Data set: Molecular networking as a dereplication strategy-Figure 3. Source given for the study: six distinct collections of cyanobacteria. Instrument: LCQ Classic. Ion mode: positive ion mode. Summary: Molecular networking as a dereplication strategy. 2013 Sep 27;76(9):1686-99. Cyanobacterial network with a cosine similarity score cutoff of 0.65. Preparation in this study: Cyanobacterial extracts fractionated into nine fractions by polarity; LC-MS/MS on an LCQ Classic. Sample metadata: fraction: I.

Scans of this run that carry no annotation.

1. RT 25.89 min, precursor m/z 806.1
293.9   43; 309.8   31
315.2   12; 340.8   100
352.8   48; 380.9   23
440.9   48; 481.0   26
485.0   36; 496.7   44
543.5   11; 559.4   29
574.1   44; 592.1   37
601.5   35; 617.8   14
645.0   22; 661.0   7
668.9   47; 669.6   13
684.3   57; 704.4   53
737.9   12; 768.1   28
772.0   10; 782.9   90
784.8   69; 787.0   8
787.7   16; 789.5   40

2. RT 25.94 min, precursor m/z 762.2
396.6   17; 441.8   20
464.9   18; 515.8   45
590.1   24; 625.4   28
633.3   14; 635.4   21
652.5   64; 682.1   39
690.3   27; 693.5   46
695.2   21; 762.5   100

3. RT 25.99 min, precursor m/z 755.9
220.5   5; 224.5   4
229.3   6; 251.8   10
264.9   9; 266.7   7
273.2   8; 282.9   5
295.7   5; 329.0   5
356.8   11; 383.2   8
385.9   5; 432.4   4
440.4   5; 479.9   6
482.4   5; 488.7   6
524.9   8; 568.7   13
592.1   4; 612.2   5
613.0   8; 626.0   12
634.8   25; 659.4   6
680.5   5; 684.3   5
702.7   4; 723.3   15
724.0   4; 725.1   14
745.3   5; 747.0   100
747.8   29; 748.9   5

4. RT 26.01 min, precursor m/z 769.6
249.5   19; 262.5   14
267.1   27; 269.0   16
312.8   25; 331.1   34
341.5   13; 352.6   70
357.0   28; 386.0   29
396.7   25; 400.9   22
413.0   14; 419.0   18
440.6   31; 443.9   41
459.0   40; 463.2   19
468.0   13; 504.9   31
506.8   17; 551.2   33
552.3   36; 587.9   19
621.5   35; 633.9   22
635.1   25; 639.4   21
706.9   26; 708.9   23
724.9   45; 737.8   19
747.0   69; 750.2   17
761.1   100; 769.4   26

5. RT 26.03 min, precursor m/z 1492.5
484.8   2; 529.1   6
573.0   3; 621.0   1
660.9   3; 663.1   9
702.9   6; 705.2   4
792.8   14; 797.2   2
832.2   4; 840.7   5
881.2   5; 927.2   2
968.9   7; 1035.1   3
1057.6   4; 1077.1   2
1082.6   2; 1163.2   3
1184.5   6; 1237.2   8
1239.0   2; 1251.0   7
1271.1   9; 1288.2   5
1336.5   4; 1403.0   3
1431.1   5; 1446.7   6
1457.6   15; 1460.2   4
1474.5   11; 1475.3   100
1475.9   1; 1492.5   10

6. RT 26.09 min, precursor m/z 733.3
220.9   19; 239.5   27
262.5   12; 264.6   59
273.3   15; 281.6   8
295.2   6; 308.8   17
311.0   42; 353.1   6
356.9   17; 357.9   11
363.5   11; 476.2   11
479.0   8; 489.7   32
507.3   5; 524.0   24
568.0   15; 576.5   5
594.8   61; 604.1   12
608.1   5; 610.3   32
612.3   31; 614.7   7
620.2   11; 678.1   5
680.6   49; 701.1   12
702.7   20; 707.2   28
722.7   5; 725.0   100
726.4   13; 731.8   20

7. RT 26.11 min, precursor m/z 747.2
221.0   100; 268.9   12
308.8   53; 309.7   14
312.6   13; 339.4   83
352.6   48; 381.5   9
396.2   18; 397.1   29
398.7   20; 400.0   9
440.9   14; 464.7   9
467.3   10; 485.9   17
489.2   27; 530.0   9
547.2   13; 547.9   14
551.0   9; 573.0   14
588.3   26; 596.3   28
613.2   24; 617.0   9
633.8   8; 640.4   10
683.1   8; 699.4   23
724.0   22; 725.0   92
728.0   28; 739.0   69
741.0   13; 747.5   38

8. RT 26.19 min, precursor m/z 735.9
226.9   17; 230.9   43
231.8   27; 253.7   14
264.4   6; 267.0   11
275.6   10; 278.0   15
288.1   8; 300.0   23
308.9   14; 327.1   19
331.3   8; 343.9   18
359.1   6; 365.9   21
396.9   18; 419.1   40
471.2   6; 501.1   11
503.8   7; 554.0   20
570.8   46; 599.8   10
615.0   35; 640.4   23
651.2   7; 659.8   12
667.6   12; 681.1   7
683.0   37; 716.9   13
718.1   6; 726.0   20
726.8   100; 728.0   31

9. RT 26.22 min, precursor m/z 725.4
218.3   12; 288.9   13
312.4   24; 356.8   21
363.5   6; 372.0   18
385.3   27; 396.6   2
441.6   8; 445.4   17
449.3   14; 470.0   39
553.0   27; 559.4   6
597.8   13; 620.8   12
680.0   13; 690.1   20
697.2   21; 708.2   15
716.7   14; 725.0   100

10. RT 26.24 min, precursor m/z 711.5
220.9   24; 224.0   4
229.3   4; 238.7   5
242.6   5; 251.1   22
264.7   16; 273.3   3
282.6   9; 295.6   4
308.8   13; 312.9   8
319.7   6; 339.2   4
341.3   3; 352.9   10
356.8   36; 363.4   6
383.3   4; 397.9   4
402.0   7; 446.4   4
480.1   5; 502.1   6
507.2   12; 534.1   4
557.8   4; 577.9   5
582.0   6; 590.7   18
609.0   8; 659.1   21
665.1   4; 679.0   10
681.1   4; 702.8   100

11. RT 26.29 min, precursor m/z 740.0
220.8   21; 256.5   11
265.4   4; 314.0   3
414.9   13; 430.0   4
478.1   5; 485.1   30
488.2   27; 500.2   5
504.2   28; 527.9   10
529.1   2; 537.0   9
581.9   12; 671.4   5
672.4   17; 693.1   28
694.5   3; 696.2   57
708.3   11; 712.1   5
716.8   100; 723.9   5

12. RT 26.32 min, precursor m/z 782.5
285.9   7; 293.4   23
300.7   8; 381.3   15
520.0   3; 531.0   7
604.4   5; 625.7   2
630.8   9; 677.8   6
713.7   13; 721.3   6
736.1   5; 747.1   20
748.0   18; 782.2   100

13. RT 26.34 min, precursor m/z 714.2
209.6   100; 220.8   31
230.8   37; 238.9   14
254.3   9; 275.8   37
277.6   9; 297.6   99
308.6   19; 312.9   85
319.7   42; 321.8   22
343.8   42; 357.0   41
366.3   42; 407.5   17
413.0   11; 420.7   13
444.4   13; 446.7   6
465.1   8; 485.2   7
507.2   6; 525.2   10
549.1   16; 603.1   17
611.5   9; 646.3   19
661.1   75; 668.2   29
695.5   15; 696.4   27
702.5   34; 704.8   87
705.6   21; 714.2   98

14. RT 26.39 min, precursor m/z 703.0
263.8   44; 356.6   19
414.5   44; 446.9   21
493.1   93; 504.7   100
524.6   37; 566.6   7
574.2   33; 621.3   12
638.4   25; 665.1   42
679.0   4

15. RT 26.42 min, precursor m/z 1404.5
396.9   5; 482.8   2
529.0   3; 575.1   2
577.1   2; 731.4   4
749.3   2; 797.3   2
815.2   2; 837.1   11
857.1   3; 881.0   6
957.0   7; 996.4   8
1172.7   2; 1251.2   6
1255.3   2; 1324.3   7
1343.3   19; 1384.7   6
1387.2   100; 1404.4   5

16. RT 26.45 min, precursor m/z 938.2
397.0   49; 530.8   23
608.1   35; 609.3   100
637.4   19; 646.2   40
665.9   13; 676.2   30
682.6   63; 718.4   31
733.5   68; 734.1   20
794.6   11; 799.5   78
805.6   12; 836.9   11
840.1   21; 869.4   37
890.8   32; 892.2   47
899.3   26; 902.4   11
905.0   81; 919.2   37
938.5   32

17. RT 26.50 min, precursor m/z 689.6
198.9   71; 220.9   58
229.4   32; 243.0   30
251.9   22; 273.4   33
308.8   21; 313.0   33
313.9   20; 317.8   17
325.9   19; 327.0   23
330.3   26; 352.7   25
356.8   45; 361.7   13
384.8   19; 405.3   21
448.5   14; 502.6   32
523.9   14; 546.5   20
547.7   15; 551.4   15
560.3   85; 568.2   69
569.1   34; 589.6   14
612.2   19; 627.5   13
634.9   23; 637.0   30
659.6   20; 680.2   63
681.2   100; 689.3   15

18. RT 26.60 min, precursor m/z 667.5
198.9   12; 200.7   10
221.1   14; 229.7   8
242.5   15; 251.0   23
265.7   4; 268.9   3
283.0   7; 289.4   3
308.9   8; 309.7   5
311.0   8; 312.5   6
326.0   8; 350.9   6
356.6   13; 363.4   13
385.4   6; 446.0   6
463.5   9; 494.1   3
524.0   5; 524.9   11
546.3   14; 547.1   10
550.8   12; 577.7   3
592.1   3; 592.8   10
604.4   20; 637.0   4
651.2   6; 658.7   100
659.8   12; 667.3   5

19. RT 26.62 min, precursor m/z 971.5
390.3   11; 873.2   45
914.2   18; 926.5   6
941.1   35; 952.1   5
954.0   17; 971.3   100

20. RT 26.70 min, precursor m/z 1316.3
441.1   54; 444.8   25
549.2   12; 580.7   21
749.2   30; 771.3   4
820.3   8; 999.9   11
1075.1   6; 1079.4   6
1140.8   22; 1152.0   12
1167.1   10; 1192.5   10
1254.9   22; 1255.6   18
1269.7   10; 1299.3   100

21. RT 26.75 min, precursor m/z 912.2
286.8   14; 290.2   15
308.6   37; 542.5   11
563.3   32; 577.0   9
587.3   15; 595.6   17
673.0   40; 696.0   9
717.1   16; 718.3   100
722.8   43; 727.9   39
775.6   13; 785.5   9
788.2   6; 798.1   13
846.4   32; 848.0   29
866.0   19; 866.9   13
869.4   19; 877.0   16
881.2   39; 912.3   21

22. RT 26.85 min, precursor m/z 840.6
483.1   3; 495.0   2
504.5   2; 522.0   1
561.1   3; 677.9   2
711.3   1; 732.0   7
794.4   3; 795.2   37
803.3   4; 804.1   4
805.3   9; 815.5   1
820.2   3; 822.8   2
840.3   100

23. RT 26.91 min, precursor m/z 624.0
198.8   4; 207.2   11
220.8   7; 230.0   2
237.7   3; 243.3   3
251.8   3; 265.0   5
312.7   5; 314.0   6
319.9   6; 340.3   3
341.7   5; 352.8   4
356.9   8; 358.1   2
361.7   3; 363.9   4
371.9   3; 376.5   2
383.8   2; 489.5   4
493.6   4; 494.6   10
502.4   9; 503.1   14
547.1   5; 552.2   3
569.3   3; 577.0   6
592.1   3; 593.1   6
606.5   4; 608.2   4
615.1   82; 624.4   100

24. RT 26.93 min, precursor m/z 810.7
365.5   62; 387.5   40
402.2   19; 486.1   49
554.2   44; 596.8   22
606.5   74; 687.2   88
726.1   22; 741.3   67
756.6   25; 762.7   10
764.1   46; 775.6   62
782.3   81; 792.9   53
798.2   14; 808.7   100

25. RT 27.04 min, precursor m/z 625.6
187.9   8; 209.8   10
220.8   6; 221.5   3
251.9   10; 319.5   4
320.2   2; 330.6   2
354.2   1; 363.8   12
462.2   2; 489.4   14
495.7   1; 505.1   10
511.4   6; 533.0   4
535.1   2; 541.9   6
550.0   15; 556.9   12
565.2   1; 581.4   2
595.0   6; 616.0   4
617.1   25; 625.4   100

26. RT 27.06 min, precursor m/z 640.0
262.3   18; 349.9   15
465.1   14; 517.4   23
538.2   66; 539.3   36
540.1   29; 547.2   5
548.1   100; 565.0   11
565.8   6; 566.9   8
577.5   14; 595.0   12
595.9   51; 617.4   17
620.9   86; 622.0   66

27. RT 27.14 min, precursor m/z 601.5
176.7   26; 223.0   65
228.4   15; 265.0   29
273.8   34; 299.9   38
317.2   47; 442.8   47
450.3   19; 458.2   35
472.0   18; 480.9   100
507.0   10; 571.1   28
590.9   52; 592.4   55
593.1   68; 593.9   80

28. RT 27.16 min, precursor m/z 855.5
248.9   80; 365.6   18
553.0   30; 621.2   17
660.4   30; 669.1   17
673.1   56; 718.5   43
741.8   30; 774.0   22
786.7   18; 787.5   23
799.0   16; 822.9   40
855.6   100

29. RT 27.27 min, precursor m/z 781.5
262.7   10; 368.1   22
407.0   9; 410.1   20
469.1   15; 472.7   9
493.4   21; 509.0   20
577.6   17; 605.5   6
618.2   6; 645.2   44
671.2   13; 688.5   4
700.4   3; 712.3   13
735.4   12; 754.0   27
781.4   100

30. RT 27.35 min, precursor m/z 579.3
176.8   2; 177.5   2
198.8   5; 220.9   13
229.3   4; 242.8   2
243.5   1; 250.3   1
251.2   6; 308.8   4
312.9   3; 338.4   2
341.6   5; 352.9   3
356.4   5; 357.0   2
357.9   4; 363.5   4
364.3   2; 396.8   2
398.2   3; 400.5   4
406.0   3; 419.0   2
428.0   3; 440.9   4
450.2   16; 458.7   21
511.9   2; 519.0   2
527.0   2; 548.7   3
562.4   9; 565.0   2
570.9   100; 576.9   2

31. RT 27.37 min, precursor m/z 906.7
304.4   29; 320.7   9
362.5   5; 391.9   26
396.2   40; 415.9   6
420.9   6; 422.8   9
455.9   16; 539.9   27
553.3   12; 557.1   33
560.3   23; 566.5   9
572.2   17; 575.2   17
595.5   13; 608.6   11
633.3   18; 634.3   41
702.3   14; 704.4   6
720.1   18; 738.7   15
747.1   18; 751.9   6
771.3   23; 795.2   16
798.1   27; 816.0   9
829.7   39; 847.2   8
878.4   28; 879.4   9
905.2   100; 907.1   7

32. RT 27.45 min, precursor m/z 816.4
308.7   3; 376.5   2
409.1   4; 426.0   2
501.1   4; 523.6   4
588.1   1; 601.3   1
602.1   6; 611.7   3
624.0   2; 631.3   5
637.3   10; 645.1   6
660.3   2; 681.2   2
694.5   3; 713.3   7
714.0   1; 718.1   2
747.6   7; 759.4   5
770.0   1; 798.1   2
816.3   100

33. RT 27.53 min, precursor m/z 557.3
176.7   5; 199.0   4
207.3   4; 219.9   1
220.8   10; 229.3   2
238.6   5; 242.8   14
251.1   4; 264.7   3
287.0   2; 295.4   5
313.8   3; 319.5   3
353.1   6; 356.7   7
357.8   7; 363.7   4
371.9   3; 383.8   2
395.1   2; 396.6   3
406.0   3; 414.5   2
418.9   1; 428.0   24
428.6   1; 436.6   15
437.4   2; 495.8   2
520.6   4; 526.6   3
533.0   2; 540.2   6
547.1   2; 548.9   100

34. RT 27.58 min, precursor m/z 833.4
289.7   100; 308.7   22
322.4   66; 354.8   44
359.1   93; 382.4   8
415.7   24; 560.5   21
582.8   13; 677.2   23
681.0   9; 697.3   7
702.6   49; 706.7   32
737.2   95; 754.4   33
770.3   40; 773.8   25
774.4   15; 796.6   15
803.1   9; 806.6   5
831.8   39; 833.2   48

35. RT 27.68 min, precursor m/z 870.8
305.7   13; 344.0   12
473.1   16; 677.2   35
699.3   32; 755.4   15
761.4   22; 768.5   28
796.2   7; 798.2   31
801.5   38; 832.0   7
835.3   41; 851.5   47
852.4   19; 861.3   11
867.9   88; 869.2   100
870.7   71

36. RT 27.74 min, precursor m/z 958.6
278.0   18; 309.3   10
320.7   10; 361.9   72
496.9   52; 545.1   11
598.4   17; 622.2   35
634.5   28; 647.6   41
684.6   10; 685.3   46
694.7   25; 701.3   20
719.8   38; 758.4   15
763.7   28; 768.1   15
792.8   36; 829.4   44
831.5   27; 840.9   36
843.0   10; 847.5   25
864.2   17; 869.0   27
870.8   13; 876.7   19
889.4   25; 911.2   46
914.7   11; 923.3   13
930.4   31; 934.7   100
939.9   16; 958.4   58

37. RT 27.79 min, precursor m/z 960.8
450.5   8; 454.9   40
474.6   14; 504.5   39
588.8   24; 618.5   47
620.6   18; 623.7   14
632.4   100; 645.2   25
688.7   13; 703.2   8
730.2   3; 740.6   18
743.1   5; 745.7   8
755.3   23; 834.2   20
844.1   9; 861.2   23
885.7   44; 891.8   29
892.7   7; 906.0   8
907.4   11; 915.2   12
926.5   33; 927.9   20
942.2   34; 960.8   81

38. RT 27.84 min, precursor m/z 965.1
314.8   4; 325.0   4
336.5   3; 396.7   5
441.1   22; 545.2   4
546.2   12; 622.6   5
624.2   5; 653.6   10
656.4   3; 658.2   4
660.2   7; 683.0   10
692.6   3; 723.2   3
732.4   4; 752.9   3
771.2   18; 777.3   10
785.4   6; 788.6   7
789.7   4; 818.4   7
828.6   4; 883.2   8
896.4   7; 905.3   3
914.0   4; 918.1   4
919.3   10; 932.4   6
946.9   100; 948.2   10
963.3   5; 965.5   46

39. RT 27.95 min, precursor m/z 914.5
269.8   98; 369.8   82
386.6   37; 412.0   22
492.7   87; 499.7   46
531.3   43; 642.5   33
646.4   29; 664.7   17
709.6   36; 763.3   92
771.2   49; 776.4   79
800.2   46; 818.5   22
819.3   61; 829.2   31
834.3   49; 847.1   20
855.2   72; 864.8   33
896.3   7; 897.3   100

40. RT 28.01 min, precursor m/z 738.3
290.0   25; 547.9   18
556.9   7; 565.8   12
601.8   20; 720.3   39
738.4   100
